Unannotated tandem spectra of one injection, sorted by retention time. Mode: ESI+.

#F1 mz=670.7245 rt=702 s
mz = 123.046; 181.091; 195.108; 197.085; 209.087; 255.130; 311.160; 329.172; 369.205; 670.722
I(rel) = 217; 105; 101; 114; 117; 79; 102; 194; 76; 999

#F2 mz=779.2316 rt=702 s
mz = 117.095; 123.047; 409.283; 431.297; 438.309; 460.321; 489.342; 496.350; 518.361; 779.231
I(rel) = 13; 13; 19; 16; 13; 13; 20; 14; 15; 999

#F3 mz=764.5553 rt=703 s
mz = 409.281; 438.305; 467.329; 496.349; 505.354; 744.870; 762.030; 762.289; 762.537; 764.555
I(rel) = 21; 38; 34; 23; 20; 20; 20; 23; 24; 999

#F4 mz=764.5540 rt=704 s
mz = 409.282; 438.306; 438.806; 447.311; 467.327; 496.349; 496.851; 525.372; 737.533; 764.554
I(rel) = 31; 30; 16; 23; 26; 32; 20; 19; 19; 999

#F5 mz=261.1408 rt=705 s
mz = 259.124; 261.140
I(rel) = 45; 999

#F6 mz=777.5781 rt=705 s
mz = 409.285; 431.295; 438.304; 447.313; 460.316; 467.326; 489.341; 496.350; 518.364; 547.384
I(rel) = 759; 936; 999; 694; 750; 865; 899; 839; 698; 813

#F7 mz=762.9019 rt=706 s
mz = 380.261; 389.267; 409.282; 438.305; 447.310; 467.326; 496.348; 525.372; 525.872; 737.530
I(rel) = 575; 438; 895; 901; 587; 999; 850; 641; 517; 590

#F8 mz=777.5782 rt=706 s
mz = 409.282; 431.296; 433.293; 438.302; 447.310; 460.319; 467.325; 489.342; 496.347; 518.363
I(rel) = 853; 771; 698; 630; 597; 647; 779; 957; 999; 625

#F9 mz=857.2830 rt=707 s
mz = 123.047; 137.061; 157.128; 175.138; 438.304; 519.351; 548.376; 635.438; 853.618; 857.281
I(rel) = 16; 24; 14; 13; 17; 13; 13; 13; 12; 999

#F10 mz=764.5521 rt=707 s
mz = 380.258; 409.283; 438.304; 447.309; 467.325; 496.348; 505.354; 525.369; 737.530; 764.552
I(rel) = 18; 26; 32; 19; 34; 25; 17; 23; 20; 999

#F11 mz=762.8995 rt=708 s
mz = 380.260; 409.281; 438.305; 447.308; 467.326; 496.347; 505.352; 525.367; 554.389; 737.529
I(rel) = 632; 780; 970; 588; 999; 940; 567; 790; 605; 568

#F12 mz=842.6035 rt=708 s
mz = 99.084; 117.096; 237.118; 409.278; 438.303; 439.291; 468.319; 525.370; 555.386; 842.604
I(rel) = 13; 13; 10; 12; 15; 12; 13; 11; 11; 999

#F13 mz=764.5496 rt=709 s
mz = 380.258; 409.281; 438.303; 438.804; 447.307; 467.323; 496.346; 525.367; 737.526; 764.549
I(rel) = 19; 25; 30; 19; 18; 34; 26; 21; 17; 999

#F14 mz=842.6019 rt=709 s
mz = 99.084; 181.090; 439.289; 467.326; 468.313; 497.340; 526.359; 526.860; 555.380; 842.601
I(rel) = 11; 11; 12; 15; 11; 13; 14; 11; 13; 999

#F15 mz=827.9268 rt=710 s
mz = 181.090; 446.301; 533.365; 562.387; 563.392; 778.891; 779.223; 779.557; 779.897; 827.926
I(rel) = 13; 16; 13; 15; 13; 22; 40; 26; 20; 999

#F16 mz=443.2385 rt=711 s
mz = 123.045; 137.062; 181.088; 183.068; 197.084; 209.085; 235.138; 237.117; 255.127; 443.234
I(rel) = 999; 509; 673; 326; 663; 361; 378; 420; 503; 402

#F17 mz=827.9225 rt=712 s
mz = 117.094; 438.298; 475.320; 496.344; 504.342; 620.426; 778.885; 779.223; 779.561; 827.923
I(rel) = 12; 12; 11; 13; 12; 11; 12; 22; 14; 999

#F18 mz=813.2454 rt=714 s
mz = 186.129; 197.083; 255.128; 453.308; 467.320; 764.212; 764.543; 764.878; 765.214; 813.245
I(rel) = 14; 16; 16; 18; 15; 40; 79; 59; 31; 999

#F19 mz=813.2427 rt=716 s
mz = 197.082; 467.323; 482.323; 511.347; 569.393; 764.210; 764.543; 764.881; 765.212; 813.242
I(rel) = 14; 16; 15; 14; 15; 25; 43; 36; 14; 999

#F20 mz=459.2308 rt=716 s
mz = 123.045; 137.060; 181.088; 183.068; 197.084; 209.083; 255.127; 269.144; 329.165; 457.351
I(rel) = 999; 293; 357; 250; 472; 192; 520; 208; 209; 261

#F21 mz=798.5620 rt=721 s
mz = 123.043; 181.087; 197.082; 255.125; 438.296; 460.308; 489.332; 518.351; 525.360; 798.561
I(rel) = 18; 14; 20; 13; 14; 17; 19; 13; 18; 999

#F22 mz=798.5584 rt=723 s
mz = 123.044; 181.085; 211.099; 255.125; 431.289; 460.310; 467.311; 489.328; 496.335; 798.559
I(rel) = 21; 13; 13; 13; 13; 14; 15; 16; 16; 999

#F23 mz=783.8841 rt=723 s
mz = 123.043; 197.083; 409.274; 438.294; 467.316; 496.337; 496.838; 525.355; 554.382; 783.883
I(rel) = 17; 17; 26; 40; 26; 29; 18; 20; 20; 999

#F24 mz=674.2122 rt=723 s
mz = 123.043; 137.059; 181.087; 195.102; 197.081; 237.113; 255.125; 313.167; 329.161; 674.211
I(rel) = 201; 90; 114; 88; 122; 110; 142; 90; 170; 999

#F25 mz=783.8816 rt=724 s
mz = 123.043; 409.273; 438.294; 467.314; 467.815; 496.335; 496.837; 525.356; 554.382; 783.883
I(rel) = 19; 16; 21; 32; 15; 20; 16; 21; 17; 999

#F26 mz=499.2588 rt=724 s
mz = 123.044; 137.059; 179.070; 181.086; 195.102; 197.081; 235.134; 237.112; 255.125; 497.284
I(rel) = 999; 473; 360; 539; 428; 340; 350; 465; 441; 397

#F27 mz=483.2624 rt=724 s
mz = 123.043; 181.086; 193.086; 197.082; 209.081; 221.117; 235.136; 237.113; 481.249; 483.262
I(rel) = 999; 531; 402; 358; 380; 342; 382; 456; 443; 366

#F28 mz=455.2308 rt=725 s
mz = 123.043; 137.059; 181.086; 193.086; 197.080; 209.081; 223.096; 235.133; 237.114; 267.122
I(rel) = 999; 380; 481; 544; 297; 504; 391; 304; 308; 357

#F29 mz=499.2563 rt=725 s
mz = 123.043; 137.058; 181.086; 195.102; 197.079; 209.080; 223.096; 235.133; 237.113; 255.124
I(rel) = 999; 514; 737; 471; 489; 472; 399; 413; 581; 567

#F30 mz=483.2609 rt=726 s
mz = 123.043; 137.059; 181.085; 193.087; 209.081; 223.097; 237.112; 295.155; 481.250; 483.258
I(rel) = 999; 473; 568; 376; 450; 400; 566; 402; 320; 352

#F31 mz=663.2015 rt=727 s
mz = 123.042; 137.058; 181.085; 197.080; 209.080; 211.095; 237.111; 255.123; 329.159; 663.200
I(rel) = 171; 68; 98; 105; 72; 66; 68; 139; 89; 999

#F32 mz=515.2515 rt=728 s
mz = 123.042; 137.059; 181.084; 183.063; 197.080; 209.082; 237.112; 255.121; 267.123; 283.266
I(rel) = 999; 593; 663; 363; 616; 373; 408; 453; 318; 318

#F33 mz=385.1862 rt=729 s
mz = 121.062; 123.042; 179.068; 179.105; 181.085; 183.062; 197.080; 237.113; 255.121; 385.184
I(rel) = 270; 804; 270; 200; 383; 440; 300; 276; 999; 254

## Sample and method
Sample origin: Mus musculus
Instrument: maXis
Preparation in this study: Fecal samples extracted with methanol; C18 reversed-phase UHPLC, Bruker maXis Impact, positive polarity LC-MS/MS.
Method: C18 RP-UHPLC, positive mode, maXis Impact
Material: feces
Extract: methanol
Dataset: SEED Mouse Fecal
Tags: mouse, fecal, SEED
